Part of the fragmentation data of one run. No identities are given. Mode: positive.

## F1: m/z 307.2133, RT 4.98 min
137.0051  33.0; 149.0954  28.3; 163.1506  23.9; 171.0148  87.7; 178.1252  29.7; 223.1217  27.5; 287.2140  100.0; 291.2010  23.2; 301.1201  27.5; 305.1771  23.5

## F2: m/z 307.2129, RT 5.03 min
173.1370  87.8; 178.1332  62.2; 213.1605  67.1; 224.0724  100.0; 227.1088  72.0; 229.0862  70.7; 232.0408  63.4; 239.1051  73.2; 289.1693  63.4; 305.1717  63.4

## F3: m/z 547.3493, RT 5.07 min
109.0616  19.2; 133.9717  26.9; 161.1029  21.9; 211.0925  20.2; 297.0920  18.0; 307.1944  19.5; 471.2984  18.3; 529.3484  25.5; 545.3576  55.5; 547.3550  100.0

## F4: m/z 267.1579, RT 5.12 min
130.9994  4.9; 152.1153  4.5; 209.1076  4.7; 209.1842  4.7; 221.1856  8.2; 227.2007  6.5; 248.2120  5.7; 249.1913  5.8; 251.1953  6.6; 267.1545  100.0

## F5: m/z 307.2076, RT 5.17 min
121.0170  37.7; 121.1039  38.1; 171.0117  64.2; 175.0769  38.1; 223.1198  100.0; 230.1138  44.2; 243.1645  44.7; 259.0800  34.4; 281.0292  31.2; 289.1804  44.2

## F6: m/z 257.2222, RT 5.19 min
97.0997  17.0; 122.1050  14.9; 153.0885  11.5; 170.1916  33.8; 171.1951  13.0; 194.1220  14.1; 221.1636  13.4; 239.2023  11.3; 240.2783  10.8; 257.2200  100.0

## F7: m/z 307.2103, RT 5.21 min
115.0029  38.3; 127.1078  31.5; 171.0113  100.0; 173.0140  35.2; 174.0652  53.7; 179.1039  34.6; 223.1181  59.2; 224.1210  49.4; 253.2193  40.7; 261.0442  33.3

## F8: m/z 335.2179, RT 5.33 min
106.0393  22.0; 125.0775  17.1; 179.1090  15.7; 195.1402  18.7; 205.9868  18.7; 271.1631  21.8; 295.1805  16.5; 317.2044  15.7; 319.2281  21.8; 335.2169  100.0

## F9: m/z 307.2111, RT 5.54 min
171.0154  60.4; 181.0655  17.9; 207.0684  14.8; 222.1505  25.9; 223.1193  24.9; 239.1107  16.6; 262.2175  16.8; 273.1784  16.1; 305.2059  47.4; 307.2112  100.0

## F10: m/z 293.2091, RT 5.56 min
121.1012  12.1; 129.0582  12.8; 149.1295  10.9; 227.9668  10.8; 233.1850  9.5; 236.0468  9.0; 250.9691  8.5; 274.1734  8.8; 275.2047  8.6; 293.2065  100.0

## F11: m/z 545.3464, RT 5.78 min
192.1938  15.3; 212.0955  17.3; 272.2234  100.0; 273.2308  25.1; 277.1766  18.8; 431.2625  15.9; 461.2860  16.7; 543.3243  61.4; 543.3655  32.8; 545.3464  91.7

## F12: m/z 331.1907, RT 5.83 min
145.1103  84.4; 182.1671  62.1; 189.1255  56.3; 208.1681  56.3; 231.1133  62.1; 240.1806  94.2; 253.1098  86.4; 307.2180  99.0; 308.2070  100.0; 311.1939  83.5

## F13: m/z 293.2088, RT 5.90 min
99.0832  27.0; 121.0631  18.0; 131.0657  20.5; 147.1161  18.0; 189.1282  19.3; 207.1761  19.6; 208.9835  19.9; 275.2005  41.3; 291.1918  23.9; 293.2063  100.0

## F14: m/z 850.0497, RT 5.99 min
299.9295  4.2; 319.9347  4.2; 359.9492  4.5; 509.3182  5.9; 563.9784  4.5; 675.9836  15.7; 676.9962  3.9; 807.9988  100.0; 809.0025  16.6; 850.0486  22.0

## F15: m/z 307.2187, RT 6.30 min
121.0154  62.5; 133.0873  32.4; 147.1192  41.2; 155.0159  100.0; 163.9851  38.9; 205.1125  31.9; 240.1164  31.9; 287.2300  31.9; 290.1260  34.7; 305.2066  74.5

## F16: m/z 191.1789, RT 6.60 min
95.0875  29.0; 123.1209  82.2; 135.1165  95.1; 145.0995  30.6; 167.9379  61.3; 172.9534  100.0; 174.0605  72.5; 178.9824  54.8

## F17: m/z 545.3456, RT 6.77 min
249.1442  13.2; 277.1376  10.3; 322.2455  9.8; 329.2060  75.2; 330.2131  36.5; 343.2288  10.3; 345.2317  10.0; 371.2459  11.2; 543.3370  14.1; 545.3453  100.0

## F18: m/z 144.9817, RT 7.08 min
99.0450  9.1; 103.9554  12.2; 121.9655  87.8; 122.9672  7.0; 131.9640  6.4; 144.9809  100.0

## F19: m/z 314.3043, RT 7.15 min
96.0888  14.4; 111.1124  10.5; 149.0624  27.0; 160.1231  6.5; 193.1671  8.1; 211.1360  11.7; 296.2993  8.8; 297.2743  9.3; 297.2912  10.0; 314.3017  100.0

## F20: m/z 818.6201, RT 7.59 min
133.0854  37.4; 177.1093  28.8; 209.1595  8.0; 299.2952  19.1; 497.3679  14.1; 633.4445  9.4; 757.5819  8.9; 758.5784  12.9; 816.5164  16.9; 818.6238  100.0

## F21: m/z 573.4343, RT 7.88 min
125.0958  7.8; 197.1250  9.3; 205.1855  8.3; 245.1927  7.6; 277.1842  7.2; 319.1525  7.5; 323.1937  7.8; 357.2774  11.2; 571.3945  37.2; 573.4337  100.0

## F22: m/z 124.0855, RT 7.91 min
107.0660  3.8; 112.9728  1.0; 124.0856  100.0

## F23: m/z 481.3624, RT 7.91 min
121.0304  3.7; 167.1017  5.3; 199.1039  3.4; 201.1461  3.8; 211.1186  3.7; 223.1210  3.8; 239.1519  6.6; 464.3982  3.5; 479.3531  10.9; 481.3645  100.0

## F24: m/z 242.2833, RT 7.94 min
97.0962  11.8; 107.0817  9.5; 159.9507  10.4; 166.9407  10.2; 177.1565  7.6; 179.1770  14.7; 215.1989  55.5; 233.2097  20.3; 233.2446  10.1; 242.2864  100.0

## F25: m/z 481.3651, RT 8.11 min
81.0316  6.1; 95.0524  5.4; 120.0536  5.7; 137.0593  6.8; 177.0885  8.0; 297.1087  5.9; 408.3364  6.1; 463.3962  5.5; 479.3450  22.5; 481.3654  100.0

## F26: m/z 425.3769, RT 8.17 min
95.0832  40.0; 96.0887  35.2; 119.0881  43.5; 123.1129  36.9; 161.1344  42.7; 185.0344  31.7; 229.2009  33.4; 233.1835  34.1; 407.3653  48.6; 425.3812  100.0

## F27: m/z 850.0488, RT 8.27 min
387.2415  9.9; 420.2101  9.5; 543.9700  9.2; 675.9747  15.3; 808.0015  100.0; 809.0074  26.1; 847.5259  10.6; 847.5875  13.0; 848.4600  8.8; 850.0495  48.0

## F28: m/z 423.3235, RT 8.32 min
95.0836  100.0; 107.0825  70.1; 109.1037  55.2; 145.1086  73.9; 217.1918  57.5; 229.1970  61.9; 241.2151  83.6; 405.3601  85.1; 407.3686  64.2; 421.2252  60.5

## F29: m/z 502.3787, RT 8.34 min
99.0814  27.4; 115.1095  85.5; 117.0887  100.0; 173.1504  68.6; 201.1473  37.5; 233.1744  54.9; 462.3437  38.3; 499.3983  66.4; 500.2679  39.7; 500.3841  52.0

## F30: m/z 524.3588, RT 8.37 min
115.1099  100.0; 123.1119  38.0; 162.0915  44.1; 189.1134  41.3; 191.0520  37.4; 233.1505  48.0; 233.1694  36.3; 273.1772  50.3; 301.2578  35.2; 509.3859  49.1

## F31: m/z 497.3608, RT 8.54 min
123.0483  5.4; 125.0572  6.4; 143.1059  5.2; 195.0961  5.8; 297.2196  6.8; 355.2648  21.2; 495.3053  18.4; 495.3550  8.3; 495.4251  6.5; 497.3613  100.0

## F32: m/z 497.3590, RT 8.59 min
183.0990  11.5; 193.1217  10.7; 195.0591  9.8; 195.1017  26.0; 254.2474  10.2; 355.2552  10.4; 399.2798  12.3; 455.0953  12.0; 495.3389  20.3; 497.3596  100.0

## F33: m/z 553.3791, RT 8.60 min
115.1107  21.4; 173.1562  27.3; 534.4924  37.4; 550.6299  100.0; 551.3748  20.6; 551.3918  19.9; 551.4296  20.9; 551.6287  23.6; 551.6663  20.6; 553.3809  98.3

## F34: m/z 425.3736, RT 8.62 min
97.1052  67.5; 109.1006  96.3; 111.1170  66.2; 119.0887  69.3; 137.1375  68.7; 150.0986  100.0; 161.1336  65.0; 203.1742  82.2; 423.3249  56.4; 423.3621  59.5

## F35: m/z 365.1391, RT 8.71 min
115.0761  68.9; 123.0412  62.2; 149.1297  67.8; 171.1104  63.3; 179.0018  70.0; 204.1107  63.3; 305.1644  66.7; 363.1720  71.1; 363.2059  95.5; 363.2549  100.0

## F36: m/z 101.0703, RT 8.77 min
82.9388  19.7; 101.0687  100.0

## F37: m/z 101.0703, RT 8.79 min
100.0782  28.7; 100.1085  16.6; 101.0715  100.0; 101.1197  21.3

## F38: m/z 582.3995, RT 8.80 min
115.0710  61.4; 117.0915  100.0; 117.1193  45.2; 124.0861  72.6; 173.1508  44.7; 175.1311  65.9; 311.2526  53.6; 311.3015  45.2; 579.4071  69.2; 580.4556  65.3

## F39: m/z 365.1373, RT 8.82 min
97.0616  12.9; 179.1801  6.2; 189.1332  8.7; 226.0770  7.6; 241.1454  7.9; 329.1637  6.5; 345.2281  10.6; 363.2204  10.3; 363.2434  10.6; 365.1390  100.0

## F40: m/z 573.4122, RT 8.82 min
117.0891  36.1; 123.0798  16.3; 139.0721  16.1; 314.2879  16.9; 317.1711  100.0; 319.1922  27.4; 571.4005  28.4; 571.4265  25.6; 571.4672  18.8; 573.4048  60.9

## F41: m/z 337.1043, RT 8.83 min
181.0838  7.4; 191.1095  6.6; 201.1266  8.7; 221.1174  6.9; 247.2086  8.0; 249.1088  6.5; 279.1943  9.7; 303.3000  7.0; 335.1581  8.3; 337.1035  100.0

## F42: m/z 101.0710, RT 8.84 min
98.6722  2.9; 101.0709  100.0

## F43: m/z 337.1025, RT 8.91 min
93.0675  8.0; 111.1179  14.6; 179.0619  9.9; 212.1926  8.5; 250.1278  9.7; 303.3014  8.6; 317.2158  10.0; 335.1811  9.7; 335.2641  9.7; 337.1065  100.0

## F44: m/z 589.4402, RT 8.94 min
101.0938  22.6; 115.1110  79.5; 117.0908  95.6; 173.1528  90.8; 175.1304  100.0; 176.1322  16.9; 231.1993  16.9; 233.1733  73.4; 291.2144  26.0; 589.4353  18.9

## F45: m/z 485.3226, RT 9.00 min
210.1324  8.2; 233.2039  9.8; 311.1454  8.5; 409.2203  9.9; 467.2137  8.4; 482.3618  13.2; 483.2208  10.6; 483.2564  14.8; 483.4032  8.0; 485.3221  100.0

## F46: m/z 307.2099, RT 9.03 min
137.1314  18.7; 153.0022  20.4; 172.0134  16.1; 199.1426  16.7; 249.1210  22.4; 269.1396  19.7; 272.1653  17.1; 282.0887  19.7; 305.1696  29.1; 307.2073  100.0

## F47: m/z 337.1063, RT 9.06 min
109.1009  6.8; 121.0988  7.4; 240.2238  6.5; 256.2662  7.6; 279.1663  5.8; 303.3116  6.1; 322.3181  6.3; 335.1757  19.1; 335.2175  12.7; 337.1058  100.0

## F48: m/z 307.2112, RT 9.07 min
137.0093  14.1; 153.1353  20.2; 154.0057  12.2; 223.1164  12.6; 224.1187  12.0; 239.1162  17.7; 289.1725  14.7; 291.1939  28.3; 305.1461  15.7; 307.2107  100.0

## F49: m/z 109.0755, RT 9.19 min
109.0742  100.0; 109.1056  24.2

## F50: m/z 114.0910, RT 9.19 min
87.4237  7.1; 114.0893  100.0

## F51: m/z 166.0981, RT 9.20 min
80.9473  12.4; 83.0562  18.1; 110.9464  5.1; 145.8505  5.1; 166.0948  100.0

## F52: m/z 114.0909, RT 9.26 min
113.0615  13.8; 114.0903  100.0

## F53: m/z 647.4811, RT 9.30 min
115.0742  14.5; 115.1115  56.0; 117.0901  100.0; 173.1530  97.4; 174.1590  19.2; 175.1321  73.2; 231.1938  21.4; 233.1747  39.1; 291.2186  18.6; 349.2610  24.6

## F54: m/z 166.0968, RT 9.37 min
112.8783  4.0; 124.0854  11.7; 166.0991  100.0

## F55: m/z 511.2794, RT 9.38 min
142.9378  100.0; 143.9354  28.6; 160.9510  45.8; 207.1756  15.3; 229.2050  15.0; 236.1708  17.7; 258.2078  17.0; 375.2897  16.3; 509.4093  19.0; 511.2835  37.9

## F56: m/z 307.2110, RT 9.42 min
137.0111  29.7; 146.0567  8.5; 153.0020  13.5; 155.0168  21.4; 155.1029  11.7; 171.0117  12.8; 223.1161  12.2; 239.1102  9.7; 289.1818  9.9; 307.2100  100.0

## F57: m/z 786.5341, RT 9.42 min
124.0863  100.0; 383.1347  13.0; 439.2062  22.7; 495.2672  29.6; 551.3218  20.1; 552.3406  14.1; 607.3997  19.7; 663.4460  59.2; 664.4575  28.9; 786.5434  10.4

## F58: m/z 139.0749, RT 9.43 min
114.0434  5.7; 139.0762  100.0

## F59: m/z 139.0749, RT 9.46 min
97.1035  11.0; 121.0369  11.0; 137.0070  8.9; 139.0734  100.0

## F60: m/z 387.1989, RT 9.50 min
97.0664  100.0; 109.0628  76.3; 114.0931  73.1; 167.0551  69.9; 171.1045  82.8; 179.1037  65.6; 197.0758  69.9; 225.0465  68.8; 297.0828  92.4; 385.2551  96.8

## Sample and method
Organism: Homo sapiens
Instrument: maXis
Preparation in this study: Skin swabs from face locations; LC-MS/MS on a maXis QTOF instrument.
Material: facial skin swab
Treatment: no cleanser (washout, water only)
Time: end of washout, week 4
Data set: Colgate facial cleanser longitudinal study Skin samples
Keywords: Facial cleanser, skin, temporal
